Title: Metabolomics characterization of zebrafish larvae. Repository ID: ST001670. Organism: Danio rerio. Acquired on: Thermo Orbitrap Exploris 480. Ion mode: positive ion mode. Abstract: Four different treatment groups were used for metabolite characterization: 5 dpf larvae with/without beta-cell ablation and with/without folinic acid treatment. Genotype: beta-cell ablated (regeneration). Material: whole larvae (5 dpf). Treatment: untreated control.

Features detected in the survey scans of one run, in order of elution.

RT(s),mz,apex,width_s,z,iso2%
406,204.044,6.5e5,7,1,-
406,119.055,3.0e5,5,-,-
406,499.200,2.3e5,5,-,-
406,282.049,1.9e5,5,-,-
406,335.128,1.7e5,5,-,-
406,274.055,1.5e5,6,-,-
406,173.128,9.2e4,7,-,-
406,277.092,9.0e4,5,-,-
406,360.177,8.5e4,4,-,-
407,278.096,5.4e5,5,-,-
407,133.099,3.5e5,6,-,-
407,259.086,3.1e5,8,-,-
407,255.111,2.5e5,6,-,-
407,95.115,2.0e5,15,-,-
407,260.039,1.2e5,5,-,-
407,210.050,1.1e5,7,-,-
407,450.245,9.4e4,4,-,-
407,269.124,9.4e4,5,-,-
407,439.169,9.1e4,7,-,-
407,352.185,8.8e4,8,-,-
407,176.139,8.8e4,7,-,-
407,314.167,8.6e4,5,-,-
407,182.081,7.8e4,12,-,-
408,270.120,7.6e5,6,1,-
408,139.119,5.3e5,7,-,-
408,342.170,2.9e5,5,-,-
408,276.181,2.0e5,6,-,-
408,175.119,1.7e5,9,-,-
408,296.124,1.5e5,5,-,-
408,416.261,1.5e5,4,-,-
408,318.106,1.4e5,3,-,-
408,405.123,1.2e5,5,-,-
408,345.187,1.2e5,5,-,-
408,158.067,1.2e5,10,-,-
408,278.086,1.1e5,4,-,-
408,408.179,1.1e5,13,-,-
408,214.092,9.0e4,5,-,-
408,235.050,8.8e4,5,-,-
408,251.137,8.7e4,5,-,-
408,232.103,8.2e4,5,-,-
408,87.100,7.3e5,5,-,-
408,272.099,4.8e5,7,1,-
408,297.102,3.7e5,6,-,-
408,330.202,3.5e5,11,-,-
408,273.049,2.6e5,4,-,-
408,255.119,2.5e5,7,1,-
408,326.192,1.5e5,5,1,-
408,267.095,1.3e5,5,-,-
408,176.066,1.1e5,5,-,-
408,294.081,1.1e5,4,-,-
408,271.097,9.4e4,5,-,-
408,528.397,8.7e4,6,-,-
408,227.064,8.5e4,4,-,-
408,285.237,8.4e4,7,-,-
409,256.104,5.8e5,5,1,-
409,126.066,3.1e5,5,-,-
409,211.069,3.0e5,4,-,-
409,366.187,2.0e5,5,-,-
409,233.150,1.4e5,12,-,-
409,359.229,1.1e5,6,-,-
409,246.145,9.1e4,7,-,-
410,189.087,3.0e5,5,-,-
410,198.105,1.2e5,4,-,-
410,453.194,8.8e4,6,-,-
410,379.104,8.7e4,7,-,-
410,369.123,4.1e5,5,1,-
410,450.106,2.9e5,6,1,-
410,290.134,1.2e5,10,-,-
410,239.103,1.0e5,5,-,-
410,279.134,9.0e4,11,-,-
410,850.394,8.1e4,5,-,-
411,284.233,4.2e5,9,-,-
411,142.620,1.6e5,7,-,-
411,122.081,1.0e5,33,-,-
411,180.102,9.6e4,6,-,-
412,275.160,6.9e5,5,1,-
412,181.028,6.2e5,52,-,-
412,169.036,7.9e4,5,-,-
412,149.080,5.0e5,5,-,-
412,347.117,3.3e5,6,-,-
412,280.090,2.7e5,5,-,-
412,219.134,2.3e5,9,-,-
412,413.141,1.7e5,5,-,-
412,260.160,1.5e5,5,-,-
412,124.024,1.3e5,51,-,-
412,294.101,8.9e4,6,-,-
412,153.054,8.8e4,5,-,-
412,286.086,8.6e4,5,-,-
412,292.053,7.8e4,5,-,-
413,389.203,5.4e5,5,1,-
413,241.082,2.2e5,5,-,-
413,288.112,1.9e5,6,-,-
413,186.112,1.7e5,5,-,-
413,172.097,1.3e5,6,-,-
413,162.059,8.4e4,5,-,-
413,218.102,8.1e4,3,-,-
413,158.117,7.7e4,7,-,-
414,189.123,5.8e5,7,1,-
414,311.098,3.1e5,4,-,-
414,132.111,2.0e5,5,-,-
